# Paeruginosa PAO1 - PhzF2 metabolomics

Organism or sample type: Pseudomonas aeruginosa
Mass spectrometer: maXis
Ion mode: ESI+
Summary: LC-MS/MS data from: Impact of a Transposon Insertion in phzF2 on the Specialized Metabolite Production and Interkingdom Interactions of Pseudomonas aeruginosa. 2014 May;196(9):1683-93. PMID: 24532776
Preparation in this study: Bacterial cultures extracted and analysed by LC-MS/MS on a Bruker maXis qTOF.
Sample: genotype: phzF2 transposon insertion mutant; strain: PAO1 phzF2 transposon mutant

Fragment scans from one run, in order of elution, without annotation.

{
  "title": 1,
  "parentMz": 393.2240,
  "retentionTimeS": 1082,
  "mz": [114.0915, 120.0818, 127.0406, 128.1061, 129.1098, 132.1038, 140.1048, 150.0893, 155.0770, 174.1118, 176.0620, 180.1053, 181.1695, 198.1082, 198.1402, 200.0702, 200.1944, 202.0866, 212.1259, 213.1353, 216.1237, 221.1732, 227.1775, 231.1647, 237.1298, 258.1333, 309.1794, 339.1997],
  "intensity": [100, 9, 6, 24, 6, 15, 7, 20, 6, 16, 6, 9, 6, 8, 7, 6, 7, 6, 11, 6, 32, 6, 16, 6, 6, 6, 14, 6]
}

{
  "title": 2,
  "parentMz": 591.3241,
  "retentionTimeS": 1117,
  "mz": [107.9656, 128.1068, 129.1073, 173.1244, 175.0869, 185.0961, 199.1866, 203.1031, 204.1054, 218.1609, 227.0907, 227.1713, 230.1332, 241.1885, 242.2023, 248.1493, 269.1828, 277.1667, 278.1905, 312.1961, 325.2090, 336.1901, 343.2187, 389.2242, 420.2161, 481.3979, 507.2754, 524.1904],
  "intensity": [7, 19, 8, 13, 7, 7, 7, 100, 7, 7, 7, 8, 8, 12, 7, 18, 9, 7, 7, 7, 12, 7, 12, 7, 7, 17, 7, 8]
}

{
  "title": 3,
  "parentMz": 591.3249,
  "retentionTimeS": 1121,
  "mz": [128.1071, 130.0696, 153.0631, 196.1887, 203.1035, 204.1044, 207.0465, 212.1270, 213.1972, 230.1385, 241.1928, 243.2003, 245.1080, 248.1461, 249.1530, 263.1348, 269.1885, 307.1964, 308.2034, 316.1879, 325.2146, 333.1534, 336.1945, 353.2021, 372.2477, 389.2227, 439.2469, 489.7628],
  "intensity": [24, 10, 9, 8, 100, 13, 8, 7, 7, 10, 32, 7, 8, 19, 7, 7, 18, 7, 11, 14, 24, 7, 7, 13, 11, 8, 8, 8]
}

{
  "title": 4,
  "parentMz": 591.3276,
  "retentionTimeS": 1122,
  "mz": [128.1062, 130.1147, 146.0647, 159.0952, 169.1388, 185.0924, 203.1033, 203.1363, 204.1126, 205.1059, 212.1296, 219.1194, 229.1609, 230.1330, 241.1944, 242.1157, 242.1951, 243.1967, 248.1528, 251.1713, 269.1874, 303.0936, 312.1328, 325.2107, 343.2213, 353.2075, 363.2367, 450.2407],
  "intensity": [15, 8, 8, 8, 8, 8, 100, 10, 9, 13, 20, 8, 10, 15, 20, 9, 11, 8, 25, 8, 26, 8, 9, 17, 7, 14, 8, 8]
}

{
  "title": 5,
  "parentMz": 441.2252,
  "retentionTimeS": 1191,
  "mz": [100.1131, 110.0720, 110.1033, 120.0828, 128.1066, 129.1112, 152.1025, 158.9623, 162.0913, 164.1078, 166.0830, 167.0976, 168.0938, 180.0390, 189.0796, 194.1160, 208.0963, 208.1320, 212.1280, 230.1397, 247.1353, 275.1698, 303.1700, 321.1812, 335.8622, 348.9790, 357.1871, 395.1507],
  "intensity": [6, 6, 7, 14, 100, 11, 10, 7, 25, 9, 12, 7, 6, 7, 7, 13, 12, 7, 16, 20, 6, 16, 7, 11, 7, 6, 11, 6]
}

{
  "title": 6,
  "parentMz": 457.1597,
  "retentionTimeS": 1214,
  "mz": [120.0778, 125.0526, 155.0768, 177.0896, 178.0886, 210.8862, 212.1210, 246.1359, 247.0969, 262.0935, 283.1373, 302.1287, 316.1470, 365.1069, 383.1186, 384.1351, 399.1329, 437.2231, 440.1467, 453.1737, 457.1599],
  "intensity": [6, 5, 6, 5, 5, 6, 6, 6, 6, 6, 6, 6, 5, 11, 10, 6, 6, 6, 6, 5, 100]
}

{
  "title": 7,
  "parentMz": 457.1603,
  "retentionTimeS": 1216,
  "mz": [116.0637, 132.0408, 140.1436, 181.0437, 248.0241, 274.0772, 314.1284, 324.1237, 339.1326, 340.1354, 340.1763, 365.1161, 370.1864, 375.9973, 383.1105, 384.1240, 457.1596],
  "intensity": [5, 5, 6, 5, 5, 5, 5, 5, 8, 5, 5, 12, 5, 5, 14, 4, 100]
}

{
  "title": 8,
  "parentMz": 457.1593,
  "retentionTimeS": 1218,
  "mz": [128.1062, 131.0487, 132.9631, 154.0930, 155.0893, 171.1107, 188.0748, 233.1263, 262.1806, 293.0734, 312.1262, 316.1119, 339.1298, 342.0895, 343.1643, 365.1079, 366.1060, 383.1331, 385.1320, 432.1947, 457.1598],
  "intensity": [5, 5, 5, 5, 7, 5, 6, 5, 5, 4, 5, 5, 4, 5, 4, 11, 4, 17, 5, 5, 100]
}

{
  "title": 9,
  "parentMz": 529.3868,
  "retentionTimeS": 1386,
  "mz": [97.0883, 123.1153, 124.1180, 140.1441, 141.1484, 143.1096, 170.1132, 199.1587, 212.1615, 213.1661, 214.1705, 246.0579, 246.0860, 254.2102, 297.2664, 302.1563, 310.2458, 324.1269, 333.1129, 342.2626, 343.2652, 482.3850, 483.3822, 484.3681, 529.3813],
  "intensity": [7, 26, 8, 100, 8, 7, 7, 5, 11, 8, 8, 7, 6, 7, 8, 7, 6, 6, 7, 58, 11, 60, 24, 11, 55]
}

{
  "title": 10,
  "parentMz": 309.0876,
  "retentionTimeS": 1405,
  "mz": [111.0943, 133.9742, 138.9699, 146.0285, 174.0379, 179.0582, 180.0832, 193.0701, 194.0605, 204.0695, 205.0802, 206.0837, 207.0950, 208.0895, 209.0649, 211.1141, 217.0770, 220.0768, 232.0627, 233.0679, 235.0838, 236.0965, 237.0781, 246.0763, 263.0821, 264.0846, 266.0934, 281.0906],
  "intensity": [5, 5, 6, 4, 14, 5, 17, 5, 5, 5, 10, 23, 10, 5, 5, 5, 9, 5, 5, 5, 11, 6, 5, 5, 100, 22, 5, 9]
}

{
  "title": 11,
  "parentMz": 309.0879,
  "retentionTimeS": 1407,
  "mz": [100.0214, 115.9562, 117.9992, 121.0141, 172.0435, 173.9938, 174.0342, 180.0839, 190.0647, 195.0588, 205.0714, 206.0850, 207.0878, 208.0770, 208.0984, 210.8944, 220.0798, 221.0717, 232.0673, 234.0775, 235.0873, 245.0697, 263.0817, 264.0855, 265.0920, 281.1029, 286.0215],
  "intensity": [7, 6, 7, 8, 10, 6, 6, 6, 6, 6, 4, 26, 18, 11, 4, 6, 6, 12, 11, 6, 13, 8, 100, 12, 9, 11, 6]
}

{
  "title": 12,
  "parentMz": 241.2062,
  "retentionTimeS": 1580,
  "mz": [118.0445, 130.0652, 156.0702, 158.0593, 159.0683, 160.0782, 172.0756, 173.0832, 174.0921, 178.0323, 184.0729],
  "intensity": [2, 5, 2, 4, 100, 10, 28, 5, 4, 2, 2]
}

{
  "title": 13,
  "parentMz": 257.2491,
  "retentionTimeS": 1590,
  "mz": [120.0453, 130.0669, 132.0816, 144.0456, 158.0606, 159.0686, 162.0553, 172.0764, 173.0844, 175.0636, 176.0699, 186.0911, 188.0724, 200.1085, 214.1229, 242.1545],
  "intensity": [3, 3, 2, 3, 8, 100, 23, 31, 6, 4, 3, 32, 2, 4, 4, 3]
}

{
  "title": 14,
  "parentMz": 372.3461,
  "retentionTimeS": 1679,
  "mz": [97.0961, 133.1005, 172.9281, 193.1891, 211.2083, 268.2094, 268.2639, 268.3097, 269.2705, 270.2736, 278.1241, 283.2637, 284.2676, 325.1190, 355.1795],
  "intensity": [5, 5, 7, 6, 4, 6, 100, 7, 26, 5, 5, 42, 22, 5, 6]
}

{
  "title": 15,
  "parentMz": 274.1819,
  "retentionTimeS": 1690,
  "mz": [99.9845, 117.9623, 144.0448, 145.0447, 158.0657, 159.0688, 160.0735, 162.0566, 162.9819, 163.0559, 170.9617, 172.0755, 173.0766, 175.0618, 176.0698, 184.0788, 184.9836, 186.0934, 186.1239, 188.0682, 196.9181, 198.0945, 200.1094, 214.1255, 229.1532, 256.1665, 274.1798],
  "intensity": [5, 6, 9, 7, 10, 100, 10, 25, 7, 5, 6, 47, 6, 11, 6, 6, 6, 26, 7, 4, 6, 6, 5, 9, 8, 6, 31]
}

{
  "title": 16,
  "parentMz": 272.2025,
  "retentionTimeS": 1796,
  "mz": [130.0656, 146.0631, 158.0597, 159.0677, 160.0729, 161.0729, 168.0811, 172.0761, 173.0814, 184.0753, 185.0822, 186.0889, 270.1852, 272.2010],
  "intensity": [2, 1, 1, 52, 9, 1, 3, 22, 7, 21, 12, 5, 10, 100]
}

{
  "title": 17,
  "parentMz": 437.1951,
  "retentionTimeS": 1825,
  "mz": [90.9746, 95.0863, 303.1190, 377.1763, 437.1960],
  "intensity": [6, 6, 5, 6, 100]
}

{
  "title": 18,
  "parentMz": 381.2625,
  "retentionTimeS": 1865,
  "mz": [51.9145, 111.0419, 158.9645, 171.0635, 172.0680, 173.0795, 175.9823, 195.0977, 223.9311, 242.1927, 311.1214, 381.2610],
  "intensity": [5, 5, 4, 100, 13, 18, 4, 4, 5, 5, 4, 57]
}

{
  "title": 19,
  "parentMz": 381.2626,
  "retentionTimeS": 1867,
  "mz": [107.9625, 129.0506, 171.0636, 172.0680, 173.0776, 233.0438, 248.0891, 319.2334, 381.2611],
  "intensity": [4, 4, 86, 14, 25, 5, 5, 4, 100]
}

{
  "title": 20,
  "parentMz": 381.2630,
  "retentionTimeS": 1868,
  "mz": [123.0370, 127.0316, 137.0381, 171.0639, 172.0663, 173.0786, 174.0817, 315.1185, 323.3213, 328.1841, 381.2624],
  "intensity": [5, 4, 4, 100, 27, 37, 8, 5, 5, 4, 86]
}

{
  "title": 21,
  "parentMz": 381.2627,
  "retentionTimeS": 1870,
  "mz": [129.0481, 171.0641, 172.0663, 173.0783, 248.1260, 293.1570, 319.2265, 320.2246, 322.3099, 337.1337, 381.2622],
  "intensity": [4, 100, 12, 25, 4, 4, 7, 4, 4, 4, 82]
}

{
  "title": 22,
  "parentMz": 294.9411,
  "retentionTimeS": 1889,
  "mz": [113.9392, 123.1161, 130.0642, 144.0452, 158.0617, 158.9717, 159.0674, 160.0790, 162.0564, 172.0772, 173.0828, 184.0735, 185.0845, 198.0898, 199.0938, 226.1168, 240.1354, 278.1494],
  "intensity": [10, 7, 7, 9, 9, 10, 100, 11, 8, 87, 23, 13, 8, 15, 5, 9, 8, 8]
}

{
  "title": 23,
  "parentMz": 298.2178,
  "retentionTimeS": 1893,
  "mz": [119.9530, 130.0642, 131.0735, 145.0526, 158.0602, 159.0673, 160.0754, 161.0811, 172.0758, 173.0801, 174.0857, 176.0675, 177.0427, 184.0767, 186.0901, 187.0922, 197.1522, 198.0888, 199.0971, 200.1064, 201.1156, 210.0925, 212.1071, 213.9425, 214.1267, 226.1258, 242.1548, 298.2160],
  "intensity": [4, 6, 3, 7, 4, 98, 7, 9, 76, 32, 8, 3, 3, 9, 12, 3, 3, 5, 6, 6, 7, 4, 4, 4, 4, 4, 3, 100]
}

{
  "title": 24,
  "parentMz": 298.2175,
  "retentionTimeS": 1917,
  "mz": [95.0591, 121.1014, 122.1122, 146.0602, 158.0666, 159.0674, 159.1185, 160.0733, 161.0709, 172.0768, 173.0827, 184.0752, 186.0900, 196.0737, 198.0749, 198.1001, 199.1020, 210.1015, 210.1404, 212.1086, 282.0332, 298.2169],
  "intensity": [7, 7, 8, 8, 7, 78, 7, 16, 6, 49, 27, 13, 6, 8, 9, 9, 6, 7, 7, 6, 8, 100]
}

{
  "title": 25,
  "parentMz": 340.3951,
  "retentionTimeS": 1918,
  "mz": [105.0363, 240.2283, 296.2980, 333.2899, 340.3953],
  "intensity": [3, 3, 2, 2, 100]
}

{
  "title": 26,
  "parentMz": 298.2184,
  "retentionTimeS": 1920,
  "mz": [117.9560, 158.0625, 159.0684, 160.0746, 171.0789, 172.0769, 173.0834, 184.0788, 185.0853, 186.0925, 198.0935, 199.0970, 200.1043, 210.0855, 211.0901, 212.1102, 228.1401, 242.1554, 256.1714, 265.2733, 296.2027, 298.2183],
  "intensity": [5, 8, 82, 31, 5, 80, 22, 4, 15, 13, 11, 7, 4, 6, 4, 5, 10, 8, 4, 5, 5, 100]
}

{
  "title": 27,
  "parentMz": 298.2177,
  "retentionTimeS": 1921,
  "mz": [130.0609, 145.0591, 146.0602, 154.0657, 157.1059, 158.0597, 158.9627, 159.0686, 160.0743, 161.0785, 172.0760, 173.0820, 174.0903, 183.0714, 184.0733, 185.0789, 186.0919, 187.0926, 197.0911, 198.0902, 199.1229, 200.1094, 210.0909, 212.1087, 230.1445, 239.1477, 242.1528, 298.2167],
  "intensity": [4, 5, 6, 5, 4, 7, 4, 84, 9, 4, 83, 17, 4, 8, 13, 11, 12, 6, 4, 16, 4, 7, 8, 7, 4, 4, 4, 100]
}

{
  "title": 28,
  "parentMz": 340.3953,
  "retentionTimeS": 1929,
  "mz": [240.2314, 340.3941],
  "intensity": [5, 100]
}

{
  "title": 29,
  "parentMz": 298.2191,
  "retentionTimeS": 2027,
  "mz": [109.0994, 120.0424, 159.0685, 160.0717, 163.0300, 167.0686, 168.0803, 169.1181, 170.0736, 172.0761, 173.0834, 174.0826, 184.0766, 185.0826, 186.0886, 187.0920, 198.0912, 199.0990, 214.1259, 224.9464, 284.1978, 298.2168],
  "intensity": [10, 8, 36, 5, 8, 7, 23, 9, 8, 22, 9, 7, 42, 68, 15, 8, 15, 13, 7, 8, 8, 100]
}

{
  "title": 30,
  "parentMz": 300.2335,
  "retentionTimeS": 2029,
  "mz": [114.9410, 125.0653, 132.0834, 159.0670, 160.0724, 168.0816, 172.0769, 183.1759, 184.0731, 185.0847, 186.0913, 199.0974, 214.1171, 228.1518, 270.1952, 298.2156, 300.2320],
  "intensity": [4, 4, 4, 16, 4, 5, 12, 4, 8, 20, 4, 7, 4, 3, 4, 15, 100]
}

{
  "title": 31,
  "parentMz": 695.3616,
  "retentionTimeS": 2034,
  "mz": [158.9690, 168.0723, 251.0472, 288.9201, 290.0837, 359.1649, 420.8949, 525.2293, 526.2297, 695.3596],
  "intensity": [8, 10, 8, 5, 7, 9, 5, 100, 27, 19]
}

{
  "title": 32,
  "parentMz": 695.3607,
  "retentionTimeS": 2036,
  "mz": [138.0567, 215.1015, 226.9528, 233.1190, 251.0507, 288.9247, 321.2355, 386.2386, 525.2297, 525.3994, 526.2333, 527.2299, 528.2345, 693.4880, 695.3569],
  "intensity": [8, 4, 7, 4, 9, 4, 5, 4, 100, 5, 11, 5, 3, 3, 33]
}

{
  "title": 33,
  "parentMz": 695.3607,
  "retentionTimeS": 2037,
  "mz": [207.2168, 288.9215, 366.1095, 379.1701, 524.7754, 525.2275, 526.2315, 527.2343, 543.2371, 692.3606, 695.3604],
  "intensity": [6, 5, 6, 7, 6, 100, 26, 10, 8, 6, 39]
}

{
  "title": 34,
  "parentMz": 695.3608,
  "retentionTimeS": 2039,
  "mz": [138.0685, 215.1047, 226.9533, 243.1306, 251.0518, 287.1451, 349.2299, 379.1688, 507.3091, 525.2263, 526.2335, 527.2281, 528.2321, 543.2374, 695.3563],
  "intensity": [5, 4, 3, 5, 7, 4, 4, 4, 4, 100, 35, 6, 4, 3, 49]
}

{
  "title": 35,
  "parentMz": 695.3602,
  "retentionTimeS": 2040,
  "mz": [134.0857, 149.0225, 209.1501, 251.0527, 288.9144, 356.9296, 366.1888, 385.2300, 451.2089, 525.0115, 525.2282, 526.2315, 527.2349, 528.2432, 543.2469, 695.3554],
  "intensity": [4, 4, 5, 19, 3, 6, 5, 4, 5, 4, 100, 46, 8, 4, 4, 38]
}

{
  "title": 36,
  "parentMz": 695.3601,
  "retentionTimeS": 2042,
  "mz": [215.1035, 233.1066, 251.0469, 328.3125, 379.2365, 385.2339, 525.2288, 525.5085, 526.2332, 526.4388, 527.2383, 543.2382, 695.3579],
  "intensity": [10, 8, 6, 5, 5, 3, 100, 4, 42, 4, 11, 6, 47]
}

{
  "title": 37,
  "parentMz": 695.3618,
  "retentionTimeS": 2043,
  "mz": [215.0961, 234.1192, 251.0486, 252.0503, 282.1469, 333.1118, 525.2303, 526.2303, 527.2363, 544.2372, 695.3621],
  "intensity": [4, 4, 6, 4, 4, 4, 100, 29, 6, 3, 40]
}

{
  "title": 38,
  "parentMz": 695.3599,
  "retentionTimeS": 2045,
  "mz": [191.0359, 207.0710, 215.0998, 216.9312, 226.9452, 233.1071, 251.0467, 379.1682, 381.2416, 463.4604, 506.2483, 525.2279, 526.2355, 527.2308, 695.3602],
  "intensity": [4, 4, 3, 3, 3, 4, 3, 3, 5, 3, 4, 100, 27, 3, 41]
}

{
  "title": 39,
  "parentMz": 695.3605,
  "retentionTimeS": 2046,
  "mz": [104.9852, 158.9655, 216.9283, 233.1193, 251.0455, 351.2170, 382.2556, 385.2403, 403.1855, 524.9305, 525.2298, 526.0223, 526.2291, 527.2389, 529.2416, 543.2432, 581.4825, 695.3585],
  "intensity": [4, 4, 4, 3, 3, 4, 4, 3, 4, 4, 100, 3, 22, 9, 3, 7, 4, 41]
}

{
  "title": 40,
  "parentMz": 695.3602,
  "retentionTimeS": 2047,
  "mz": [215.1074, 251.0536, 288.9212, 294.9400, 310.3318, 365.1322, 366.1550, 419.0653, 525.2261, 526.2277, 527.2312, 695.3609],
  "intensity": [5, 5, 6, 7, 5, 6, 5, 5, 100, 13, 5, 53]
}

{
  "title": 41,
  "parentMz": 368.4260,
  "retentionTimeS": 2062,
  "mz": [107.0859, 122.0594, 282.0363, 368.4255],
  "intensity": [6, 5, 5, 100]
}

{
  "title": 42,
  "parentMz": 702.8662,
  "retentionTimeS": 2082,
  "mz": [158.9641, 187.1559, 226.9499, 294.9364, 339.1224, 362.9272, 363.9371, 430.9160, 536.9523],
  "intensity": [26, 6, 100, 21, 8, 7, 5, 6, 7]
}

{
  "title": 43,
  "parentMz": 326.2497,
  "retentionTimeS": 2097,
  "mz": [118.0634, 143.0801, 158.0588, 159.0671, 160.0726, 160.1104, 172.0759, 173.0803, 174.9701, 183.0674, 184.0748, 185.0824, 186.0919, 198.0868, 199.0950, 200.0967, 214.1258, 244.1574, 256.1722, 268.1721, 324.2409, 326.2476],
  "intensity": [5, 4, 6, 28, 11, 4, 56, 13, 5, 3, 18, 10, 11, 13, 15, 4, 4, 4, 4, 4, 8, 100]
}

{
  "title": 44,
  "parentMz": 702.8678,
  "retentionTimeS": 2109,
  "mz": [90.9841, 158.9644, 226.9529, 228.9636, 294.9412, 336.9333, 362.9294, 363.9236, 371.1226, 430.9232, 499.8981],
  "intensity": [7, 34, 100, 7, 20, 7, 24, 5, 6, 5, 6]
}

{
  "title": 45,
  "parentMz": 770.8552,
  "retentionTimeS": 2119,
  "mz": [128.9555, 158.9669, 194.9991, 204.0869, 226.9523, 227.9609, 228.9514, 294.9390, 308.2864, 362.9259, 366.1319, 430.9154, 634.8658, 767.5038],
  "intensity": [7, 28, 6, 7, 100, 7, 7, 23, 7, 33, 5, 12, 7, 6]
}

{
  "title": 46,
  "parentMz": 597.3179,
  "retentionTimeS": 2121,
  "mz": [90.9840, 158.9617, 226.9488, 329.1566, 353.3106, 435.2115, 595.3688, 597.3184],
  "intensity": [10, 8, 9, 8, 9, 5, 13, 100]
}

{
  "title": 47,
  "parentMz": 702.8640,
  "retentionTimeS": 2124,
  "mz": [110.0820, 158.9642, 226.9520, 227.2038, 227.9553, 261.1502, 294.8414, 294.9384, 295.2205, 362.9278, 365.1354, 420.8957, 430.9217, 700.3880],
  "intensity": [8, 59, 100, 9, 13, 10, 9, 29, 8, 27, 15, 8, 15, 10]
}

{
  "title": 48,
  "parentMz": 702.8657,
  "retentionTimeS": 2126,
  "mz": [158.9627, 198.2287, 225.2268, 226.9510, 228.9530, 294.9391, 362.9291, 363.9275, 372.0843, 372.2224, 407.2781, 425.0502, 430.9161, 505.2243, 524.3021, 699.3723, 700.3909],
  "intensity": [19, 6, 6, 100, 6, 31, 9, 5, 5, 6, 7, 6, 4, 6, 6, 5, 6]
}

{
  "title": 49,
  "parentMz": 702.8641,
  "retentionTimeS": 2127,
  "mz": [158.9649, 159.9623, 226.9529, 227.9525, 228.9542, 294.9371, 298.9009, 300.0571, 315.1017, 362.9255, 365.1208, 365.1483, 367.1756, 430.9073, 434.8834, 498.8962, 566.5667, 617.5844, 699.3848],
  "intensity": [21, 6, 100, 9, 6, 19, 6, 7, 6, 10, 6, 7, 7, 8, 6, 5, 6, 6, 6]
}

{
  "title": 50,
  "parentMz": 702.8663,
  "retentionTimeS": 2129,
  "mz": [158.9655, 176.9749, 226.9513, 227.9563, 264.2630, 274.0952, 294.9410, 359.8775, 362.9266, 363.9211, 429.0891, 430.9159, 498.9079, 544.7673, 699.3607],
  "intensity": [12, 8, 100, 25, 7, 7, 39, 8, 24, 8, 9, 16, 9, 9, 6]
}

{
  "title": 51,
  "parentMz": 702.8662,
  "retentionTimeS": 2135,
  "mz": [158.9648, 226.8979, 226.9513, 227.9547, 294.9391, 296.9994, 335.2267, 359.0257, 359.2329, 362.9296, 422.2322, 430.9151, 480.2048, 699.4003],
  "intensity": [10, 5, 100, 4, 14, 5, 6, 5, 5, 20, 5, 16, 7, 5]
}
